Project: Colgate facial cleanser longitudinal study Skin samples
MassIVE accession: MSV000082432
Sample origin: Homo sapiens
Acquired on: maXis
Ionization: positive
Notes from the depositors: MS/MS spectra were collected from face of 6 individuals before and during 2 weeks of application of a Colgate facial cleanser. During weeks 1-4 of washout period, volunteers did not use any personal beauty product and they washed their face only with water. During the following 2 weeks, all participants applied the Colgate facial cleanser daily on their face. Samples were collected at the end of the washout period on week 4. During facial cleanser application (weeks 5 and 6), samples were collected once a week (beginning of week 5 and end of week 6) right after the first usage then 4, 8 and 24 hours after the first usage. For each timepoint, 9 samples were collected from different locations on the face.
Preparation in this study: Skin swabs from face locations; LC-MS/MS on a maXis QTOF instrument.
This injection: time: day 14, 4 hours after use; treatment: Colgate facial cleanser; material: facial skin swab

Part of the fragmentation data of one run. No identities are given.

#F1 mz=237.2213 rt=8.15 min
# very strong (50-100%)
237.2186
# strong (15-50%)
219.2095
# medium (4-15%)
125.0987, 189.8854

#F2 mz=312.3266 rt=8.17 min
# very strong (50-100%)
312.3223
# medium (4-15%)
136.0752, 235.2476, 237.1097, 270.2757, 310.3295
# weak (0-4%)
239.8841, 250.8697, 269.2554, 271.2578, 271.2884

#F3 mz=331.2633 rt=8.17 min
# very strong (50-100%)
331.2659
# strong (15-50%)
133.1014, 188.0469, 272.1527, 291.2321, 313.2501
# medium (4-15%)
171.0569, 179.1033, 205.1206, 213.1533, 231.1251, 239.2318, 247.1733, 329.2101

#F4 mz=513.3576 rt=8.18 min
# very strong (50-100%)
513.3640
# strong (15-50%)
123.0416, 297.2164, 298.2203, 494.4577
# medium (4-15%)
107.0856, 229.2107, 266.2440, 280.2663, 339.2337, 397.2664, 476.4497, 477.4579, 496.4601

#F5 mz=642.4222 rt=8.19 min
# very strong (50-100%)
642.4246
# medium (4-15%)
133.0858, 177.1107, 221.1350, 327.1886, 639.9464, 640.4541, 640.5248
# weak (0-4%)
122.0593, 223.1385, 273.1471, 341.3470, 525.2840, 639.4160

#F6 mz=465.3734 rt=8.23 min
# very strong (50-100%)
465.3669
# strong (15-50%)
173.1267, 211.0915, 403.3549, 412.3723
# medium (4-15%)
161.1354, 163.1502, 237.1306, 250.2489, 259.0737, 300.2758, 323.2247, 422.3448, 429.3143

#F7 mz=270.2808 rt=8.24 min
# very strong (50-100%)
270.2815
# medium (4-15%)
95.0879, 219.2162, 230.2287, 237.2196, 251.2093
# weak (0-4%)
205.1932

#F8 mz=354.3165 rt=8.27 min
# very strong (50-100%)
331.3013
# strong (15-50%)
101.0406, 193.1942, 206.2020, 230.1377, 255.0884, 293.2891, 295.1145, 327.2937, 354.3149
# medium (4-15%)
113.0786, 185.1507, 294.2860, 313.2862

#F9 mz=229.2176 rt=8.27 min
# very strong (50-100%)
111.1217, 173.1520, 191.1758, 212.1674
# strong (15-50%)
97.0652

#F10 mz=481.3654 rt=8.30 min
# very strong (50-100%)
481.3640
# medium (4-15%)
85.0277, 93.0732, 185.0385, 223.0958, 231.2215, 247.1336, 281.1473, 295.1909, 313.2179, 381.3075, 479.2499, 479.3500, 479.3604

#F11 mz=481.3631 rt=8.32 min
# very strong (50-100%)
481.3600
# strong (15-50%)
479.3496
# medium (4-15%)
155.0668, 162.0629, 201.1480, 225.1584, 311.2246, 323.2092, 339.2562, 357.2453, 379.1677, 423.3510, 479.2641, 479.4404

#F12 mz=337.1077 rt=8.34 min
# very strong (50-100%)
337.1046
# strong (15-50%)
335.1729
# medium (4-15%)
109.1018, 140.1156, 151.1473, 170.1054, 207.2087, 209.0768, 260.1609, 280.3012, 321.3135, 323.2726, 335.1168, 335.2414

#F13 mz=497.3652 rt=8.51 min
# very strong (50-100%)
497.3596
# strong (15-50%)
127.1574, 165.0809, 175.1087, 194.0937, 200.1241, 203.1761, 368.2902, 450.4243, 462.4466, 480.4373, 481.4707, 495.3169, 495.4569

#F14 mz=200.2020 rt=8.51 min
# very strong (50-100%)
200.2030
# strong (15-50%)
116.1112, 148.0229
# medium (4-15%)
181.1239

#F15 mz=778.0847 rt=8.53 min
# very strong (50-100%)
693.9877
# strong (15-50%)
541.9727, 778.0848
# medium (4-15%)
177.1092, 335.2559, 338.9280, 365.3178, 429.9492, 449.9696, 469.2695, 559.3521, 695.0160, 736.0458, 775.5298

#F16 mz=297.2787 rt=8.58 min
# very strong (50-100%)
135.1170, 137.1308, 139.1139, 206.1537, 251.2401, 252.2420, 263.1970
# strong (15-50%)
95.0832, 119.0829, 163.1436, 227.1920

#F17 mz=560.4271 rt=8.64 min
# very strong (50-100%)
115.1117, 117.0905, 173.1524, 175.1313, 233.1720
# strong (15-50%)
101.0970, 176.1362, 291.2115, 349.2563
# medium (4-15%)
115.0749, 157.1246, 174.1541, 177.1391, 234.1739

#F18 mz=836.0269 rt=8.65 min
# very strong (50-100%)
808.0132, 836.0260
# strong (15-50%)
173.1582, 178.1175, 183.1008, 233.1763, 248.9107, 267.2676, 283.2596, 309.2357, 312.7168, 416.3026, 466.3544, 808.9974

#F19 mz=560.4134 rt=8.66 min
# very strong (50-100%)
117.0913, 173.1541, 175.1341
# strong (15-50%)
115.1117, 233.1759, 291.2198
# medium (4-15%)
101.0959, 115.0744, 116.1158, 118.0937, 174.1557, 234.1798, 407.3042, 465.3409

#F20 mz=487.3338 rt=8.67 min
# very strong (50-100%)
375.2041, 487.3391
# strong (15-50%)
98.0576, 125.0920, 149.1211, 239.1987, 263.0827, 319.1398, 328.2516, 376.2043, 431.2622, 449.3677, 485.3657
# medium (4-15%)
264.0860

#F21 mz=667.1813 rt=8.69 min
# very strong (50-100%)
429.0882, 665.5258
# strong (15-50%)
239.0926, 285.0182, 299.0615, 341.0284, 355.0712, 356.0869, 359.0271, 360.0277, 361.0252, 430.0891, 431.0829
# medium (4-15%)
240.1010

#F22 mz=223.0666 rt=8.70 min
# very strong (50-100%)
223.0694
# strong (15-50%)
191.0007, 198.9797, 204.1054
# medium (4-15%)
207.0322

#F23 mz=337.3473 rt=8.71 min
# very strong (50-100%)
95.0845, 121.0979, 165.1272, 221.0014, 248.2430
# strong (15-50%)
97.0973, 165.0993, 177.1572

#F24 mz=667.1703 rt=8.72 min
# very strong (50-100%)
665.5361
# strong (15-50%)
175.1378, 285.0118, 296.1107, 299.0601, 355.0787, 360.0402, 429.0774, 429.0959, 430.0905
# medium (4-15%)
240.1004, 356.0562, 359.0377, 445.1226

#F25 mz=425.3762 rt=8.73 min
# very strong (50-100%)
425.3722
# strong (15-50%)
95.0879, 123.1151, 128.1147, 151.1486, 161.1328, 162.1349, 173.1254, 177.1713, 258.2275, 271.2360, 315.2663, 385.3441, 407.3573

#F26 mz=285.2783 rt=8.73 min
# very strong (50-100%)
257.2503
# strong (15-50%)
89.0620, 153.1313, 157.0864, 203.1674, 258.2612, 261.2304, 266.2777, 269.1379, 275.2599, 283.2822
# medium (4-15%)
169.9043, 225.1103

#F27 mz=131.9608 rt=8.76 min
# very strong (50-100%)
121.9669
# medium (4-15%)
122.9684

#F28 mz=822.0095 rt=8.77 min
# very strong (50-100%)
233.1687, 822.0109
# strong (15-50%)
99.0811, 101.0942, 155.1042, 161.1091, 175.1330, 231.1730, 453.3366, 458.3126, 558.9863, 641.3002, 690.0035, 819.6291

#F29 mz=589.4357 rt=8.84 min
# very strong (50-100%)
115.1121, 117.0908, 173.1534, 175.1334, 233.1748
# strong (15-50%)
291.2130
# medium (4-15%)
115.0749, 116.1147, 118.0930, 159.1383, 174.1566, 176.1357, 231.1969, 349.2577

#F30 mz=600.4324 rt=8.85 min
# very strong (50-100%)
115.1107, 173.1535
# strong (15-50%)
117.0905, 175.1319, 231.1954, 233.1745
# medium (4-15%)
81.0310, 116.1146, 214.1541, 249.2087, 281.2476, 289.2330, 291.2186, 429.2884

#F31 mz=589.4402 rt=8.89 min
# very strong (50-100%)
115.1119, 117.0928, 173.1534, 175.1349
# strong (15-50%)
115.0755, 231.1988, 233.1771, 291.2199
# medium (4-15%)
101.0964, 118.0941, 174.1612, 176.1393, 234.1762, 407.3047

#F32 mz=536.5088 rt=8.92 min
# very strong (50-100%)
536.5010
# strong (15-50%)
117.0902, 175.1385, 233.1796, 251.0349, 253.0393, 280.2642, 298.2755, 309.1023, 311.2651, 365.1603, 477.2975
# medium (4-15%)
354.2711, 371.1102

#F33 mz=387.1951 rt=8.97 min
# very strong (50-100%)
387.1949
# strong (15-50%)
101.0629, 109.0642, 189.1298, 327.1606, 330.0833, 385.2520
# medium (4-15%)
113.0627, 200.1726, 233.0088, 339.3434, 375.0141, 385.2874

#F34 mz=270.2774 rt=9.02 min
# very strong (50-100%)
270.2760
# strong (15-50%)
95.0839, 111.0982, 146.1023, 154.1340, 161.0739, 205.1914, 211.1328, 251.2333
# medium (4-15%)
228.2272

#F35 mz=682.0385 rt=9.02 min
# very strong (50-100%)
597.9462
# strong (15-50%)
87.0430, 177.1202, 233.1686, 311.2927, 317.9412, 349.2555, 465.9412, 468.9062, 501.3465, 599.9661, 642.5608, 679.4736, 679.5392

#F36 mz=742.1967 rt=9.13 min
# very strong (50-100%)
299.0616, 359.0338, 503.1147
# strong (15-50%)
117.0896, 215.1061, 222.0774, 235.0811, 285.0159, 324.9854, 326.9980, 339.9353, 355.0735, 415.0334, 416.0501

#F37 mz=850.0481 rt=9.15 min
# very strong (50-100%)
807.9927
# strong (15-50%)
808.9924, 850.0385
# medium (4-15%)
543.9494, 563.9597, 675.9827
# weak (0-4%)
87.0446, 319.9257, 431.9486, 451.9420, 523.9628, 676.9779, 810.0043

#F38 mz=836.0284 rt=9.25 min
# very strong (50-100%)
117.0906, 836.0370
# strong (15-50%)
101.0940, 115.1092, 175.1325, 177.1677, 283.2619, 389.2479, 393.2247, 543.9644, 563.9695, 583.9753, 808.0188, 809.0106

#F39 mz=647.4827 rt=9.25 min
# very strong (50-100%)
115.1116, 117.0910, 173.1535, 175.1326, 233.1747
# strong (15-50%)
115.0746, 231.1944, 291.2149, 349.2539
# medium (4-15%)
99.0785, 116.1133, 174.1609, 176.1357, 234.1789

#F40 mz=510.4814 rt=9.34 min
# very strong (50-100%)
264.2708, 492.4760
# strong (15-50%)
142.9353, 157.0484, 236.2379, 250.2540, 252.2800, 474.4710, 493.4788
# medium (4-15%)
155.1790, 224.2382, 265.2695, 491.3021, 493.5281

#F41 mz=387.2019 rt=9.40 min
# very strong (50-100%)
387.1987
# strong (15-50%)
109.0669, 198.1006, 223.0689, 273.2057, 312.1560, 312.2085, 315.2329, 341.1975, 385.2526
# medium (4-15%)
239.7433, 271.2385

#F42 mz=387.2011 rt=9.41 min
# very strong (50-100%)
385.3411, 387.1959
# medium (4-15%)
89.0567, 97.0962, 104.0743, 109.0721, 129.0575, 291.1921, 327.0667, 339.3377, 350.2722, 363.8231, 385.1881, 385.2513

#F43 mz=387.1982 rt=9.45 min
# very strong (50-100%)
387.1982
# strong (15-50%)
111.0480, 165.1283, 251.1290, 287.1642, 342.2011, 385.2387
# medium (4-15%)
111.0738, 181.0862, 225.0449, 231.1035, 255.1744, 329.1225, 339.3465

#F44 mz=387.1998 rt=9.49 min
# very strong (50-100%)
387.1971
# strong (15-50%)
113.1283, 141.0513, 267.1646, 309.1736, 340.2172, 369.2983, 385.2534, 385.2919
# medium (4-15%)
174.9955, 353.1638, 381.4684, 383.1967

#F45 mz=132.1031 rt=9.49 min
# very strong (50-100%)
121.9652
# strong (15-50%)
132.1043

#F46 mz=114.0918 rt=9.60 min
# very strong (50-100%)
114.0929
# strong (15-50%)
113.0691

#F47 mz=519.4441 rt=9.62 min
# very strong (50-100%)
519.4423
# strong (15-50%)
97.0678, 113.0562, 117.0983, 191.1791, 223.2138, 277.0010, 280.2656, 301.0689, 517.3438
# medium (4-15%)
289.1308, 294.2934, 434.0462, 515.9117

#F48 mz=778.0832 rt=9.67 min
# very strong (50-100%)
693.9885
# strong (15-50%)
429.9496, 561.9764, 694.9917, 736.0450, 778.0884
# medium (4-15%)
99.0768, 115.0775, 235.9626, 267.2333, 281.2462, 317.9349, 337.9696, 469.9635

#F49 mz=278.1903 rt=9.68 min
# very strong (50-100%)
166.0871, 189.0118, 201.0411, 202.0496, 233.1418
# strong (15-50%)
238.8200

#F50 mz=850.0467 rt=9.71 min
# very strong (50-100%)
807.9987
# strong (15-50%)
809.0052, 850.0464
# medium (4-15%)
117.0910, 173.1531, 175.1299, 245.9379, 563.9736, 675.9832
# weak (0-4%)
231.1902, 288.0065, 431.9454, 543.9658, 564.9655

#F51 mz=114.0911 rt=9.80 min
# very strong (50-100%)
114.0908
# strong (15-50%)
113.0664
# medium (4-15%)
114.0299

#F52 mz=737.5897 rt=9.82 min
# very strong (50-100%)
737.5891
# strong (15-50%)
117.0910, 173.1519, 735.4456
# medium (4-15%)
173.0771, 231.1841, 233.1774, 425.3009, 483.3785, 501.0497, 641.4398, 676.4943, 691.4521, 717.7715

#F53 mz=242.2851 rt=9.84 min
# very strong (50-100%)
242.2878
# strong (15-50%)
207.1014
# medium (4-15%)
192.8713

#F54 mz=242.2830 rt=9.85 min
# very strong (50-100%)
179.0949, 185.0722, 189.1618, 200.2000

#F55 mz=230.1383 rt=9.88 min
# very strong (50-100%)
230.1395
# strong (15-50%)
171.0651, 188.1241, 195.8154, 205.9177, 207.0221, 211.1246, 227.0946
# medium (4-15%)
148.0828, 193.1219

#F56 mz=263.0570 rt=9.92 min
# very strong (50-100%)
181.0027, 204.0190
# strong (15-50%)
121.9664, 144.9816, 146.9795, 162.9919, 206.0140
# medium (4-15%)
123.9595, 164.9899, 179.1034, 183.0022, 203.0418, 206.0463, 242.0502

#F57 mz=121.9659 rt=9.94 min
# very strong (50-100%)
121.9656
# weak (0-4%)
103.9527

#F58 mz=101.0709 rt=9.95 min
# very strong (50-100%)
101.0714
# weak (0-4%)
100.0863

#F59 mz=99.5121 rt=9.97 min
# very strong (50-100%)
87.0016, 87.9343
# strong (15-50%)
88.0034, 90.9468
